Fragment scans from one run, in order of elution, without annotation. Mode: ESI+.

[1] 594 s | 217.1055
+ [up to 10%] | 194.982 133.925 79.055
++ [10 to 40%] | 149.011 206.125 131.001 176.947 133.969
+++ [over 40%] | 217.103 197.120

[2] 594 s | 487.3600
++ [10 to 40%] | 484.225 133.109 135.004 480.233 419.325 479.750 337.180 138.135 439.829
+++ [over 40%] | 487.356

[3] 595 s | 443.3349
+ [up to 10%] | 341.183 119.933 221.037 270.109 235.901 438.504 350.835 232.890 181.899
+++ [over 40%] | 443.335

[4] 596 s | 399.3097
+ [up to 10%] | 353.950 397.228
++ [10 to 40%] | 115.963 197.953 358.841 362.112 322.885 376.162 347.118
+++ [over 40%] | 399.308

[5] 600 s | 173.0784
+ [up to 10%] | 141.047 149.939 154.967 74.929
++ [10 to 40%] | 149.958 153.957 131.927 130.059 168.969
+++ [over 40%] | 173.077

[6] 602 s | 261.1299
+ [up to 10%] | 121.068
++ [10 to 40%] | 259.287 200.082 170.998 149.011 159.008 80.947 214.037 213.138
+++ [over 40%] | 261.128

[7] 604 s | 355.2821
++ [10 to 40%] | 331.306 140.108 252.032 174.071 332.951 310.852 322.176 282.874 331.825
+++ [over 40%] | 355.278

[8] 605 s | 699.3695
+ [up to 10%] | 395.316 99.041 173.084 317.836 95.083 185.078 122.106
++ [10 to 40%] | 440.334
+++ [over 40%] | 439.340 184.073

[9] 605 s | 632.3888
++ [10 to 40%] | 491.376 492.374 557.315 311.319 225.114 531.576 306.051 325.221 443.173
+++ [over 40%] | 632.389

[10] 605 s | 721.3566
++ [10 to 40%] | 719.451 461.317 217.100 559.408 340.077 620.155 535.416 684.109
+++ [over 40%] | 721.353 283.018

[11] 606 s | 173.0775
+ [up to 10%] | 150.939 149.959 153.956 149.935
++ [10 to 40%] | 133.928 130.056 163.977 84.936
+++ [over 40%] | 173.077

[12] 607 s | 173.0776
+ [up to 10%] | 131.931 133.925 90.901 149.937 134.065
++ [10 to 40%] | 130.061
+++ [over 40%] | 173.078

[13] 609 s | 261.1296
+ [up to 10%] | 220.934 245.008 118.964 244.967 115.963 74.930
+++ [over 40%] | 261.129

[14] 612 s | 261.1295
+ [up to 10%] | 244.882 219.081 140.995 164.007 238.077 246.976 157.893 190.987
+++ [over 40%] | 261.133

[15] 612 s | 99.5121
++ [10 to 40%] | 77.996 88.006 74.940
+++ [over 40%] | 87.005 98.001 97.008

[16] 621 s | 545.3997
+ [up to 10%] | 137.061 485.077 452.694 475.269 481.086
++ [10 to 40%] | 448.309 271.211 469.956 164.984
+++ [over 40%] | 545.401

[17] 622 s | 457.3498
+ [up to 10%] | 455.323 242.082 161.103 80.944 236.019 444.722 165.165 282.279 280.029
+++ [over 40%] | 457.351

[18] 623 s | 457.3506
+ [up to 10%] | 85.029 426.676 95.089 264.980 423.955 144.101 148.067 295.298 435.747
+++ [over 40%] | 457.350

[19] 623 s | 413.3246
+ [up to 10%] | 327.037 83.085 366.806 389.961 339.057 360.322 230.949 212.034 231.048
+++ [over 40%] | 413.324

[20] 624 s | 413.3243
+ [up to 10%] | 386.137 411.225 358.847 390.254 380.281 240.083 300.826 175.060
++ [10 to 40%] | 135.001
+++ [over 40%] | 413.324

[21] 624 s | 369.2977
+ [up to 10%] | 141.023 227.092 336.127 194.980 217.903 323.944 142.024 285.916 279.953
+++ [over 40%] | 369.298

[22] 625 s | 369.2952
+ [up to 10%] | 137.991 367.246 135.002 172.035 184.071 131.122 152.060 246.082
++ [10 to 40%] | 367.203
+++ [over 40%] | 369.296

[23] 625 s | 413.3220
++ [10 to 40%] | 169.987 318.916 168.066 280.989 219.927 411.092 334.182 389.205 212.901
+++ [over 40%] | 413.324

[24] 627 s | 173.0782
+ [up to 10%] | 132.962 151.956 116.073 88.066 157.968 130.063 117.069
++ [10 to 40%] | 91.908 133.928
+++ [over 40%] | 173.077

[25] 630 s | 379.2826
+ [up to 10%] | 358.947 330.011 86.076 333.905 339.155 310.850 182.082 111.983
++ [10 to 40%] | 376.774
+++ [over 40%] | 379.281

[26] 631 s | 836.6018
+ [up to 10%] | 718.498 832.574 124.998 652.539 833.565 834.474
++ [10 to 40%] | 836.597 651.530 185.076
+++ [over 40%] | 184.073

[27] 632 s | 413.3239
+ [up to 10%] | 267.240 251.063 266.966 343.008 368.042 394.201 332.765
++ [10 to 40%] | 127.114 411.371
+++ [over 40%] | 413.323

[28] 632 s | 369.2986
+ [up to 10%] | 176.065 186.891 186.973 135.079 282.998 198.819 257.262
++ [10 to 40%] | 367.303 252.910
+++ [over 40%] | 369.302

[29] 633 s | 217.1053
+ [up to 10%] | 135.924 207.130 169.955 190.014 133.934 170.953 196.013 136.922
++ [10 to 40%] | 174.956
+++ [over 40%] | 217.106

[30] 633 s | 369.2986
+ [up to 10%] | 135.109
++ [10 to 40%] | 249.901 208.066 266.081 329.110 320.925 170.076 309.016 347.676
+++ [over 40%] | 369.296

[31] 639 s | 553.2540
+ [up to 10%] | 322.051 526.996 274.068 379.292
++ [10 to 40%] | 551.291 371.109 414.954 336.409 510.426
+++ [over 40%] | 553.251

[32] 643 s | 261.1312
+ [up to 10%] | 251.069 251.915 82.948 125.096
++ [10 to 40%] | 135.004 180.107 220.097 195.007 191.980
+++ [over 40%] | 261.132

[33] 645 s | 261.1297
+ [up to 10%] | 259.286 256.892 177.107
++ [10 to 40%] | 134.999 123.053 239.901 202.096 147.080 244.125
+++ [over 40%] | 261.131

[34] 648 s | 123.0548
++ [10 to 40%] | 80.049
+++ [over 40%] | 123.055

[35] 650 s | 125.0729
++ [10 to 40%] | 96.044 86.112 116.973 84.939
+++ [over 40%] | 125.074 115.962

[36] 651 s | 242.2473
+ [up to 10%] | 238.880 158.996 194.946 185.890 197.086 163.047 224.127
+++ [over 40%] | 242.247

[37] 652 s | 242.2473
+ [up to 10%] | 203.876 230.860 200.953 239.972 84.078 145.076 239.906
+++ [over 40%] | 242.247

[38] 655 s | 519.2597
+ [up to 10%] | 517.340 516.401 307.105 251.047 80.949 481.364 392.793
++ [10 to 40%] | 517.402 363.177
+++ [over 40%] | 519.260

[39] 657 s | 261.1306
+ [up to 10%] | 245.151 243.885 228.900 117.067 174.102 217.033 196.011
++ [10 to 40%] | 234.005 244.114
+++ [over 40%] | 261.133

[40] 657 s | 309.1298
+ [up to 10%] | 261.929 129.068
++ [10 to 40%] | 135.001 163.068 249.110 182.893 180.009 270.278 186.087
+++ [over 40%] | 309.130

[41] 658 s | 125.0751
++ [10 to 40%] | 116.973 101.956 98.963 115.965 119.959 80.048 102.948
+++ [over 40%] | 125.078

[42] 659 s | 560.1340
++ [10 to 40%] | 372.102 357.074 302.055 184.069 283.047 374.112 557.438 226.044 300.060
+++ [over 40%] | 560.129

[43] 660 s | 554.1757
++ [10 to 40%] | 299.063 285.006 372.098 267.000 224.066 356.075
+++ [over 40%] | 371.105 223.064 225.044 355.070

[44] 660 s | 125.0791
++ [10 to 40%] | 83.059 80.053 102.953 84.043 110.978
+++ [over 40%] | 125.082 115.961

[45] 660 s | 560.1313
++ [10 to 40%] | 225.054 374.095 223.064 285.099 228.045 415.772 135.006 252.996 558.168
+++ [over 40%] | 560.126

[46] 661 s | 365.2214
+ [up to 10%] | 351.193 164.071 265.085 315.311 237.094
++ [10 to 40%] | 253.093 252.088 238.069
+++ [over 40%] | 251.081 365.225

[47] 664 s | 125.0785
++ [10 to 40%] | 115.960 117.952 97.074 78.035 84.959
+++ [over 40%] | 125.075

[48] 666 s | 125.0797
++ [10 to 40%] | 116.975 80.049 115.960 118.967 96.962 78.030 101.951
+++ [over 40%] | 125.077

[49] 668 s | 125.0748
++ [10 to 40%] | 102.956
+++ [over 40%] | 116.973 115.961

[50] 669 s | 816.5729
+ [up to 10%] | 814.559 812.549 627.541 186.080 629.468 798.562
++ [10 to 40%] | 816.570 185.074 813.548
+++ [over 40%] | 184.073

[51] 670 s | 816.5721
+ [up to 10%] | 814.554 185.074 813.545 629.488 798.554 812.537 674.516 627.533
++ [10 to 40%] | 816.576
+++ [over 40%] | 184.073

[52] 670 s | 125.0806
+++ [over 40%] | 125.082 115.963

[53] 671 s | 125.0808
++ [10 to 40%] | 78.032 116.967 115.962
+++ [over 40%] | 125.083

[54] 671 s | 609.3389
++ [10 to 40%] | 371.868 221.142 366.978 591.470 311.321 341.312 573.387 588.433 306.307
+++ [over 40%] | 609.347

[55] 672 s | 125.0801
++ [10 to 40%] | 116.973 115.963 83.060 78.045 112.953 80.048
+++ [over 40%] | 125.083

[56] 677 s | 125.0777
++ [10 to 40%] | 96.050 101.092 96.935 109.075 120.990 115.966
+++ [over 40%] | 125.081

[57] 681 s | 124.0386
+ [up to 10%] | 83.057
+++ [over 40%] | 124.038

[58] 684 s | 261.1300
+ [up to 10%] | 126.968 180.100 193.148 215.894 184.889 115.957 259.119
++ [10 to 40%] | 147.116 242.932
+++ [over 40%] | 261.130

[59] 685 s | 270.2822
+ [up to 10%] | 195.130 207.994 115.964 133.099 235.131 254.843 182.111 184.887
++ [10 to 40%] | 135.002
+++ [over 40%] | 270.282

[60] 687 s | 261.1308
+ [up to 10%] | 203.088 118.960 233.037 241.053 131.004 229.892
++ [10 to 40%] | 238.884 206.131 218.125
+++ [over 40%] | 261.131

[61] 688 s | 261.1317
+ [up to 10%] | 135.000 251.902 98.979 139.089 147.082 133.068
++ [10 to 40%] | 164.063 80.945 237.987
+++ [over 40%] | 261.131

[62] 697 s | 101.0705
+ [up to 10%] | 101.107
++ [10 to 40%] | 100.075 100.110
+++ [over 40%] | 101.070

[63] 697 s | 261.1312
+ [up to 10%] | 206.118 184.880 135.004 185.033 228.892 197.966 142.086 215.000 134.973
+++ [over 40%] | 261.128

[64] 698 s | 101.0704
+ [up to 10%] | 83.085
+++ [over 40%] | 101.070

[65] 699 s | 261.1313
+ [up to 10%] | 164.106 221.961 250.143 203.094 238.877 234.897
++ [10 to 40%] | 132.989 247.159
+++ [over 40%] | 261.130

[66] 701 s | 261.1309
+ [up to 10%] | 169.845 131.974 244.896 196.870 236.899
++ [10 to 40%] | 162.914 171.092 219.095 123.089
+++ [over 40%] | 261.131

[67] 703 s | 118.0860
++ [10 to 40%] | 117.955 116.973
+++ [over 40%] | 118.087

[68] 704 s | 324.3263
+ [up to 10%] | 228.890 241.898 115.965 116.969 322.315 192.874 284.820
++ [10 to 40%] | 261.895 233.897
+++ [over 40%] | 324.325

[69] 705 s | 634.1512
++ [10 to 40%] | 372.099 301.059 374.104 225.058 358.065 356.070 286.004 227.042
+++ [over 40%] | 634.151 373.105

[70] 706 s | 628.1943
++ [10 to 40%] | 223.063 372.100 299.062 225.043 445.120 373.096 285.010 446.119
+++ [over 40%] | 371.100 355.068

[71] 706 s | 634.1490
++ [10 to 40%] | 225.053 448.116 224.061 374.095 358.069 223.061 355.073
+++ [over 40%] | 634.147 357.065 373.096

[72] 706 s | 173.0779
+ [up to 10%] | 130.058 154.965 109.092 90.969 128.984 144.971 146.062
++ [10 to 40%] | 133.932
+++ [over 40%] | 173.078

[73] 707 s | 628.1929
++ [10 to 40%] | 223.063 445.118 372.101 285.008 356.072 299.065 225.042 297.079
+++ [over 40%] | 371.099 355.072

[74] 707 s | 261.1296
+ [up to 10%] | 244.918 228.895 236.901 237.881 135.007 241.890
++ [10 to 40%] | 205.119 215.918 236.881
+++ [over 40%] | 261.129

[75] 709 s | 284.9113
++ [10 to 40%] | 192.877
+++ [over 40%] | 238.877 261.894 215.896 279.911 283.174 263.893 235.892 243.886 283.297

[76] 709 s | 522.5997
+ [up to 10%] | 232.133 271.327 520.622 341.310 324.082 132.987 135.003 498.720 213.228
+++ [over 40%] | 522.600

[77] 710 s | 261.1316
+ [up to 10%] | 255.908 169.123 189.087 205.088 238.881 160.075
++ [10 to 40%] | 192.873 80.946 135.003
+++ [over 40%] | 261.130

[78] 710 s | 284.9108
++ [10 to 40%] | 234.916
+++ [over 40%] | 261.897 279.916 210.879 283.114 220.881 243.885 277.904 215.891 263.890

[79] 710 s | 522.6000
+ [up to 10%] | 270.320 424.225 295.695 184.884 132.989 163.901 185.136 220.166 474.766
+++ [over 40%] | 522.599

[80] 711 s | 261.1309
+ [up to 10%] | 134.999 201.140 243.873 210.893 216.087 230.874 259.114
++ [10 to 40%] | 228.902 226.902
+++ [over 40%] | 261.131

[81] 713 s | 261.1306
+ [up to 10%] | 233.892 235.897 250.904 254.904 241.003 219.999 83.022
++ [10 to 40%] | 80.947 220.988
+++ [over 40%] | 261.130

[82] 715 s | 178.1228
+ [up to 10%] | 94.896 137.922 153.940 94.942
++ [10 to 40%] | 119.049 135.924
+++ [over 40%] | 178.124

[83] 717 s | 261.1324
+ [up to 10%] | 151.074 245.148 233.911 238.881 243.882 80.948 236.892
++ [10 to 40%] | 143.870 192.875
+++ [over 40%] | 261.131

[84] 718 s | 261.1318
+ [up to 10%] | 193.096 90.973 148.966 239.885 80.948 181.047 122.079 202.958
++ [10 to 40%] | 167.155
+++ [over 40%] | 261.131

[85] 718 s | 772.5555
+ [up to 10%] | 185.071 293.208 413.267 633.507 736.990 132.090 183.123 762.417
++ [10 to 40%] | 772.553
+++ [over 40%] | 184.075

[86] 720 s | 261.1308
+ [up to 10%] | 133.965 257.887 222.012 196.148
++ [10 to 40%] | 230.874 175.956 219.993 220.876 259.279
+++ [over 40%] | 261.128

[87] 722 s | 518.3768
+ [up to 10%] | 515.353
++ [10 to 40%] | 474.323 305.129 362.195 249.069 306.132
+++ [over 40%] | 361.193 473.316 518.375 417.256

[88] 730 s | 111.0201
++ [10 to 40%] | 107.010 83.996 78.998 89.002
+++ [over 40%] | 109.019 97.010 88.004 106.015 100.015

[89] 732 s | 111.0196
+ [up to 10%] | 98.005
++ [10 to 40%] | 106.008 100.010 89.004 111.018 91.006 107.013
+++ [over 40%] | 97.010 88.001

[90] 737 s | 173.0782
+ [up to 10%] | 104.993 131.061 129.061 159.985
++ [10 to 40%] | 130.062 133.925
+++ [over 40%] | 173.078

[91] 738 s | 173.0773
+ [up to 10%] | 160.096 116.972 130.053 90.976
++ [10 to 40%] | 133.928
+++ [over 40%] | 173.077

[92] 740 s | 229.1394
+ [up to 10%] | 212.131 116.967 184.892 153.136 182.892
++ [10 to 40%] | 149.078
+++ [over 40%] | 229.143

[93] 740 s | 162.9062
+ [up to 10%] | 115.961 124.098
++ [10 to 40%] | 143.951 116.970 147.096 117.071 117.978 157.986 83.060
+++ [over 40%] | 162.905

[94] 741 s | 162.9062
+ [up to 10%] | 110.003 117.962 145.956 116.972 123.988 157.992 90.972
++ [10 to 40%] | 138.975 140.014
+++ [over 40%] | 162.906

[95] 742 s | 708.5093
++ [10 to 40%] | 496.267 383.142 552.330
+++ [over 40%] | 708.512 495.266 607.392 439.200 663.448 551.334 664.459

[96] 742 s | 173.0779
+ [up to 10%] | 150.968
++ [10 to 40%] | 130.057
+++ [over 40%] | 173.077

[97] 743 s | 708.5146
++ [10 to 40%] | 439.206 608.396 552.333 496.267
+++ [over 40%] | 663.454 495.263 607.388 551.328 708.519 664.458

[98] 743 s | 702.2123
+++ [over 40%] | 355.069 371.099 223.064 184.073 445.114 285.007 299.062 359.028 281.050 429.090

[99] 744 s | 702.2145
++ [10 to 40%] | 429.092 372.104 184.075 359.026 225.042
+++ [over 40%] | 371.101 355.069 445.119 223.062 299.063

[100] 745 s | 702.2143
++ [10 to 40%] | 372.104 299.061 429.090 373.101 184.074 285.008
+++ [over 40%] | 371.102 223.064 445.121 355.070

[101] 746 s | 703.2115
++ [10 to 40%] | 355.068 701.554 445.124 495.262 299.064
+++ [over 40%] | 184.073 371.103 439.207 223.063 551.329

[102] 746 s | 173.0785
+ [up to 10%] | 133.930
++ [10 to 40%] | 151.940
+++ [over 40%] | 173.080

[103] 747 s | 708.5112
++ [10 to 40%] | 664.459 552.333 496.266 383.140
+++ [over 40%] | 708.513 663.455 607.394 495.265 551.330 439.204

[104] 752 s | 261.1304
+ [up to 10%] | 245.874
++ [10 to 40%] | 233.895 80.946 135.002 140.897 230.863 155.072 235.893 247.162
+++ [over 40%] | 261.131

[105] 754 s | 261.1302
+ [up to 10%] | 135.004 238.886 90.975 176.081 233.897 206.117 210.886 220.864 251.906
+++ [over 40%] | 261.131

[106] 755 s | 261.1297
+ [up to 10%] | 257.024 245.153 80.947 233.900 82.934 190.969
++ [10 to 40%] | 244.898 192.876 234.873
+++ [over 40%] | 261.132

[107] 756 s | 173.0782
+ [up to 10%] | 133.926 162.031 160.981 169.944 154.931
++ [10 to 40%] | 130.059
+++ [over 40%] | 173.075

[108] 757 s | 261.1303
+ [up to 10%] | 256.895 194.880 245.156 90.978 171.072 244.886 202.073 236.895
+++ [over 40%] | 261.131

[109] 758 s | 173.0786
+ [up to 10%] | 130.060 151.939 133.909
+++ [over 40%] | 173.077

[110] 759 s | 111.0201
++ [10 to 40%] | 97.991
+++ [over 40%] | 88.005 98.009 106.011 89.003 97.014 109.019 96.994

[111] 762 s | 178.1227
+ [up to 10%] | 160.968 137.920 109.906
++ [10 to 40%] | 109.077 120.050
+++ [over 40%] | 178.125 135.925

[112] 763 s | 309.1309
+ [up to 10%] | 134.997 82.942 169.033 240.092 268.778 236.141 208.101
++ [10 to 40%] | 307.151 299.052
+++ [over 40%] | 309.130

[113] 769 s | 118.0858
+ [up to 10%] | 100.018
+++ [over 40%] | 118.085

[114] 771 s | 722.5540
+ [up to 10%] | 184.075 719.571 685.437 423.322 720.825 87.044 149.099 161.075 560.495
+++ [over 40%] | 722.553

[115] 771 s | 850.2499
++ [10 to 40%] | 445.120 850.256 223.063 372.105 356.072 722.555 359.029 299.059
+++ [over 40%] | 371.100 355.070

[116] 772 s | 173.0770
+ [up to 10%] | 104.992 113.067
++ [10 to 40%] | 130.061
+++ [over 40%] | 173.078

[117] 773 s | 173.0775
+ [up to 10%] | 87.043 133.929
++ [10 to 40%] | 130.059
+++ [over 40%] | 173.077

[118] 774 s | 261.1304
+ [up to 10%] | 179.157 242.876 230.999 220.866 230.878 179.107 243.880 135.003 80.951
+++ [over 40%] | 261.129

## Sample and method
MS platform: maXis
Preparation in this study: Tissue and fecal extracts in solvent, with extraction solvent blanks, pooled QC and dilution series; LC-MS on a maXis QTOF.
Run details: run type: pooled QC
Study: CalTech murine model autism study
